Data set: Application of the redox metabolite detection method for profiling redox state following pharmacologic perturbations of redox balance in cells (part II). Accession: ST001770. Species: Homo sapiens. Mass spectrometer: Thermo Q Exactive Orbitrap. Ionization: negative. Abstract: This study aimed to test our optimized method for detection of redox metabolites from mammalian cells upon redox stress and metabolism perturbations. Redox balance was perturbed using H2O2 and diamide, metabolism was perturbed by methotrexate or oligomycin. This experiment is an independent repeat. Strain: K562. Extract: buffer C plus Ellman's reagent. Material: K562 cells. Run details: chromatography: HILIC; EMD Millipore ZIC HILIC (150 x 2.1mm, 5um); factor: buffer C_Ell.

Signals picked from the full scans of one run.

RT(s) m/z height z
759 250.145 7.5e4 -
759 260.475 6.9e4 -
759 308.058 6.7e4 -
761 317.946 8.0e5 -
761 198.002 6.8e5 -
761 197.958 5.7e5 -
761 422.088 4.6e5 -
761 156.001 3.5e5 -
761 154.995 2.6e5 -
761 156.996 2.3e5 -
761 421.228 1.5e5 -
761 399.011 1.4e5 -
761 500.973 1.3e5 -
761 678.987 1.1e5 -
761 661.923 1.0e5 -
763 91.022 1.1e6 -
763 107.991 1.1e6 -
763 197.911 6.6e5 -
763 198.004 5.9e5 -
763 73.030 2.9e5 -
763 419.966 2.8e5 -
763 538.922 2.1e5 1
763 130.087 1.9e5 -
763 312.950 1.9e5 -
763 87.045 1.8e5 -
763 310.979 1.7e5 -
763 226.018 1.3e5 -
763 251.962 1.1e5 -
765 136.994 6.2e5 -
765 98.490 5.6e5 -
765 168.984 3.6e5 -
765 420.958 2.1e5 1
765 311.169 1.8e5 -
765 415.923 1.5e5 -
765 339.928 1.5e5 -
765 409.075 1.3e5 -
768 197.972 8.3e5 -
768 135.986 6.9e5 -
768 198.061 6.5e5 -
768 154.985 5.5e5 -
768 138.986 3.8e5 -
768 440.945 1.9e5 1
768 233.155 1.8e5 -
768 275.018 1.4e5 -
768 434.927 1.3e5 1
768 492.870 1.2e5 -
768 426.024 1.1e5 -
768 263.475 1.0e5 -
768 633.924 1.0e5 1
768 288.918 9.8e4 -
770 219.969 1.2e6 1
770 458.903 8.5e5 -
770 169.992 8.0e5 -
770 460.901 5.7e5 1
770 153.990 4.4e5 -
770 259.961 2.9e5 -
770 81.046 1.7e5 -
770 251.470 1.5e5 -
770 639.941 1.5e5 -
770 107.996 1.3e5 -
770 250.145 1.2e5 -
770 249.150 1.1e5 -
770 418.951 1.1e5 -
770 336.888 1.1e5 -
770 269.249 9.7e4 -
772 147.030 6.5e5 -
772 80.965 3.0e5 -
772 129.092 2.1e5 -
772 176.936 1.9e5 -
772 227.202 1.9e5 -
772 437.905 1.5e5 -
772 235.171 1.4e5 -
772 184.986 1.3e5 -
772 76.970 1.3e5 -
772 257.966 1.1e5 -
772 658.883 8.8e4 -
772 581.949 8.6e4 -
772 557.866 8.5e4 -
772 532.906 8.3e4 -
772 293.937 7.6e4 -
772 645.018 6.5e4 -
774 337.042 2.9e5 1
774 253.944 1.7e5 -
774 459.906 1.5e5 -
774 226.018 1.3e5 -
774 480.931 6.3e4 -
774 281.969 6.3e4 -
776 171.139 2.1e5 -
776 402.996 2.1e5 -
776 87.045 1.6e5 -
778 134.047 1.4e5 -
778 223.029 8.3e4 -
778 131.035 6.8e4 -
778 333.019 6.5e4 -
778 333.911 6.5e4 -
781 601.011 4.7e5 1
781 286.920 1.5e5 -
781 698.990 1.5e5 -
781 97.030 1.1e5 -
781 182.010 1.0e5 -
